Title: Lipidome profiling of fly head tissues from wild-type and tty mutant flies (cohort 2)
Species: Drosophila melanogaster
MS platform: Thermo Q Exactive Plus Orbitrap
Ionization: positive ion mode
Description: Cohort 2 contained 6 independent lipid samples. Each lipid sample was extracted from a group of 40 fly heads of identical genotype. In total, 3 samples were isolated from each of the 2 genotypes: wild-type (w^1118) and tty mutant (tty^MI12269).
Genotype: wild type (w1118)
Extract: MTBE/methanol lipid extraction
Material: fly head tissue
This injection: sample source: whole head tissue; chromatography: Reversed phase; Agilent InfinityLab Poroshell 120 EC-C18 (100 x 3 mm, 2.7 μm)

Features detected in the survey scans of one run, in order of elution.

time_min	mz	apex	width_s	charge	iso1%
9.69	792.002	1.3e5	6	-	-
9.70	352.320	7.8e5	12	-	-
9.70	334.245	2.9e5	12	-	-
9.70	434.311	1.5e5	4	-	-
9.70	400.378	1.5e5	16	-	-
9.70	672.525	1.3e5	17	-	-
9.70	364.175	1.2e5	9	-	-
9.70	605.348	1.2e5	7	-	-
9.71	525.363	8.7e5	15	-	-
9.71	438.378	8.5e5	11	1	33
9.71	466.373	5.0e5	13	-	-
9.71	471.329	4.9e5	8	-	-
9.71	536.370	4.8e5	18	1	39
9.71	487.351	3.3e5	13	1	51
9.71	1011.635	3.1e5	5	-	-
9.71	1033.663	2.6e5	5	-	-
9.71	365.193	1.9e5	9	-	-
9.71	513.318	1.8e5	19	-	-
9.71	459.310	1.6e5	8	-	-
9.71	989.605	1.5e5	10	-	-
9.71	559.355	1.4e5	10	-	-
9.71	453.441	1.4e5	15	-	-
9.72	1001.655	1.0e6	7	1	70
9.72	516.356	3.2e5	11	-	-
9.72	531.295	2.1e5	5	-	-
9.72	1026.646	1.7e5	8	-	-
9.72	534.806	1.6e5	10	-	-
9.72	1005.613	1.5e5	10	-	-
9.72	484.318	1.4e5	11	-	-
9.72	974.660	1.3e5	11	-	-
9.72	1044.705	3.9e5	6	-	-
9.72	1045.619	3.2e5	8	-	-
9.72	969.083	2.5e5	3	-	-
9.72	548.310	2.4e5	11	-	-
9.72	534.343	1.9e5	12	-	-
9.72	562.317	1.8e5	9	-	-
9.72	827.551	1.8e5	6	-	-
9.72	392.373	1.7e5	8	-	-
9.72	351.001	1.3e5	9	-	-
9.72	773.952	1.2e5	8	-	-
9.73	935.599	6.3e5	6	-	-
9.73	581.428	4.5e5	11	-	-
9.73	957.593	2.9e5	11	-	-
9.73	1012.640	2.6e5	8	-	-
9.73	580.408	2.2e5	14	-	-
9.73	628.498	2.2e5	15	-	-
9.73	930.634	2.1e5	10	-	-
9.73	512.316	2.0e5	10	-	-
9.73	512.361	2.0e5	20	-	-
9.73	491.793	1.7e5	13	-	-
9.73	518.255	1.6e5	16	-	-
9.73	582.406	1.4e5	8	-	-
9.73	553.332	1.4e5	12	-	-
9.73	1000.633	1.4e5	7	-	-
9.73	1010.596	1.4e5	5	-	-
9.74	316.177	4.6e5	12	-	-
9.74	463.300	3.6e5	4	-	-
9.74	520.305	3.3e5	10	-	-
9.74	993.082	2.5e5	10	-	-
9.74	572.297	1.8e5	7	-	-
9.74	1010.626	1.5e5	4	-	-
9.74	474.335	1.5e5	11	-	-
9.74	762.957	1.5e5	7	-	-
9.74	1030.681	1.4e5	9	-	-
9.74	486.775	1.4e5	10	-	-
9.74	1045.160	1.2e5	4	-	-
9.75	1003.572	5.6e5	12	-	-
9.75	534.304	2.9e5	8	-	-
9.75	990.105	2.2e5	7	2	71
9.75	968.581	2.1e5	8	1	97
9.75	479.973	2.0e5	15	-	-
9.75	738.931	1.8e5	10	-	-
9.75	1024.137	1.6e5	7	-	-
9.75	568.416	1.6e5	9	-	-
9.75	979.573	1.5e5	6	2	88
9.76	533.340	6.9e5	17	-	-
9.76	1046.622	2.0e5	8	-	-
9.76	1002.613	1.8e5	10	2	170
9.76	423.350	1.6e5	8	-	-
9.76	558.294	1.5e5	8	-	-
9.76	1014.604	1.2e5	4	-	-
9.77	578.276	7.8e5	15	1	35
9.77	427.302	7.0e5	7	1	32
9.77	558.352	3.5e5	14	-	-
9.77	587.355	3.0e5	12	-	-
9.77	499.783	2.8e5	10	-	-
9.77	947.608	2.4e5	9	-	-
9.77	1034.164	2.3e5	7	2	67
9.77	849.564	2.3e5	5	-	-
9.77	520.806	2.2e5	6	-	-
9.77	805.538	2.2e5	10	-	-
9.77	958.595	2.1e5	12	-	-
9.77	1014.104	2.1e5	4	-	-
9.77	512.817	1.8e5	9	-	-
9.77	730.494	1.7e5	15	-	-
9.77	593.326	1.6e5	9	-	-
9.77	507.267	1.6e5	7	-	-
9.77	395.356	1.5e5	16	-	-
9.77	492.295	1.3e5	9	-	-
9.78	391.224	7.2e5	12	-	-
9.78	982.091	4.1e5	6	-	-
9.78	354.271	3.5e5	11	-	-
9.78	1004.575	3.2e5	12	1	36
9.78	480.641	2.2e5	12	-	-
9.78	377.256	1.5e5	11	-	-
9.78	441.226	1.5e5	5	-	-
9.78	739.433	1.3e5	10	-	-
9.79	422.347	4.7e5	11	-	-
9.79	567.412	5.1e5	11	-	-
9.79	399.307	4.3e5	8	-	-
9.79	353.130	2.3e5	13	1	36
9.79	534.227	2.1e5	16	-	-
9.79	563.301	1.8e5	15	-	-
9.79	1013.142	1.3e5	8	-	-
9.80	499.281	5.3e5	11	-	-
9.80	749.922	2.0e5	4	-	-
9.80	1004.073	1.7e5	5	-	-
9.80	582.431	1.5e5	10	-	-
9.80	377.325	1.5e5	9	-	-
9.80	499.267	1.4e5	15	-	-
9.81	992.580	2.2e5	4	-	-
9.81	1025.554	2.1e5	12	-	-
9.82	337.156	9.7e5	13	1	32
9.82	491.292	3.3e5	12	-	-
9.82	584.472	2.8e5	15	-	-
9.82	505.299	1.9e5	10	-	-
9.82	392.227	1.7e5	12	-	-
9.82	760.913	1.2e5	5	2	93
9.83	504.342	6.4e5	9	-	-
9.83	562.298	4.5e5	17	-	-
9.83	600.257	2.5e5	15	-	-
9.83	752.507	2.1e5	7	2	72
9.83	806.040	1.9e5	12	-	-
9.83	775.022	1.9e5	5	-	-
9.83	730.995	1.8e5	5	-	-
9.83	762.014	1.8e5	16	-	-
9.83	398.326	1.3e5	11	-	-
9.84	360.956	1.5e5	9	-	-
9.84	623.348	1.2e5	19	-	-
9.85	559.173	3.2e5	7	1	45
9.85	653.496	3.2e5	6	1	27
9.85	775.414	1.5e5	8	-	-
9.85	584.280	1.4e5	15	-	-
9.85	352.846	1.4e5	7	-	-
9.85	1026.557	1.4e5	12	-	-
9.85	360.232	1.2e5	11	-	-
9.85	585.476	1.2e5	13	-	-
9.85	344.157	1.2e5	8	-	-
9.85	482.359	1.1e6	11	1	33
9.85	783.525	3.0e5	4	1	37
9.85	379.237	2.0e5	5	-	-
9.85	886.608	1.8e5	10	-	-
9.85	843.586	1.7e5	6	-	-
9.85	591.886	1.4e5	28	-	-
9.85	607.278	1.2e5	17	-	-
9.86	394.352	6.4e5	13	-	-
9.86	554.175	1.8e5	10	-	-
9.86	420.332	1.7e5	12	-	-
9.86	619.342	1.5e5	7	-	-
9.87	462.288	1.6e5	4	-	-
9.88	378.321	3.7e5	12	1	28
9.88	309.239	2.3e5	12	-	-
9.88	505.345	1.5e5	10	-	-
9.88	570.352	1.5e5	9	-	-
9.88	708.480	1.5e5	17	2	91
9.88	479.977	1.2e5	4	-	-
9.89	312.261	7.4e5	10	1	10
9.89	383.276	7.3e5	11	-	-
9.89	439.282	2.5e5	29	-	-
9.89	784.027	1.8e5	10	-	-
9.89	335.257	1.3e5	13	-	-
9.89	354.258	1.3e5	5	-	-
9.90	606.274	3.8e5	19	-	-
9.90	425.287	1.6e5	10	-	-
9.90	307.055	1.4e5	13	-	-
9.90	457.232	1.3e5	36	-	-
9.91	739.499	2.3e5	12	2	84
9.91	761.512	2.1e5	10	1	40
9.91	549.374	1.4e5	7	-	-
9.91	679.511	6.5e5	8	1	49
9.91	433.253	4.5e5	12	-	-
9.91	303.232	2.7e5	12	-	-
9.91	717.988	2.0e5	11	-	-
9.91	456.308	1.6e5	25	-	-
9.91	455.224	1.1e5	4	-	-
9.92	353.257	7.6e5	12	-	-
9.92	540.446	4.2e5	15	1	32
9.92	374.326	4.1e5	13	1	26
9.92	798.556	2.4e5	10	-	-
9.92	377.247	1.6e5	12	-	-
9.92	320.200	1.6e5	12	-	-
9.93	548.370	2.9e5	11	-	-
9.93	919.614	2.5e5	6	-	-
9.93	331.275	2.5e5	6	-	-
9.93	842.582	2.2e5	12	-	-
9.93	384.280	1.8e5	10	-	-
9.93	333.299	1.5e5	11	-	-
9.94	368.227	8.1e5	12	-	-
9.95	490.290	4.4e5	22	-	-
9.95	942.626	1.4e5	8	1	73
